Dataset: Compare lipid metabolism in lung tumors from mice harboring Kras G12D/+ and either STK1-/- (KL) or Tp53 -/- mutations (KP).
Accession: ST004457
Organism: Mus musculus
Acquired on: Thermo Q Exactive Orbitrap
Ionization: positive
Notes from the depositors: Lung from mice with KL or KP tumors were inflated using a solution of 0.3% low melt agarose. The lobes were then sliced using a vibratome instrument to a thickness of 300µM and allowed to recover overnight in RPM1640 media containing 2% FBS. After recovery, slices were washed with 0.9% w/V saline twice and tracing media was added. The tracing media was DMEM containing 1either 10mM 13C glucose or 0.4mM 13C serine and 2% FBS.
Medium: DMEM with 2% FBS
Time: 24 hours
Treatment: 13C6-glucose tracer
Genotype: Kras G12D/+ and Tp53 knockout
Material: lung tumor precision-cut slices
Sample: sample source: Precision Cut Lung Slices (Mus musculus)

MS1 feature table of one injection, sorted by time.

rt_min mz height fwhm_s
10.75 634.480 8.2e5 5
10.75 913.601 8.2e5 6
10.75 555.292 7.2e5 7
10.75 797.532 7.1e5 4
10.75 1742.056 6.9e5 5
10.76 774.563 2.5e6 10
10.76 610.539 1.9e6 6
10.76 755.521 1.6e6 5
10.76 773.615 1.5e6 8
10.76 1694.057 1.4e6 4
10.76 614.553 1.4e6 8
10.76 1718.057 1.4e6 5
10.76 804.539 1.4e6 11
10.76 858.518 1.1e6 6
10.76 777.573 1.1e6 12
10.76 711.536 9.3e5 6
10.76 874.582 8.0e5 5
10.76 1745.065 7.1e5 5
10.76 867.608 6.1e5 5
10.76 848.575 5.9e5 6
10.77 729.516 3.3e6 6
10.77 613.595 2.3e6 24
10.77 882.579 2.1e6 5
10.77 612.546 1.9e6 5
10.77 844.562 1.9e6 5
10.77 779.524 1.6e6 15
10.77 608.533 1.5e6 6
10.77 889.602 1.2e6 5
10.77 773.531 8.3e5 5
10.77 1670.058 6.9e5 4
10.77 893.615 6.7e5 5
10.77 888.574 5.9e5 4
10.78 885.588 4.3e6 5
10.78 1184.769 3.7e6 5
10.78 868.562 3.4e6 5
10.78 881.514 2.5e6 7
10.78 861.588 2.1e6 5
10.78 737.510 1.4e6 5
10.78 606.525 8.8e5 5
10.78 1743.058 8.2e5 5
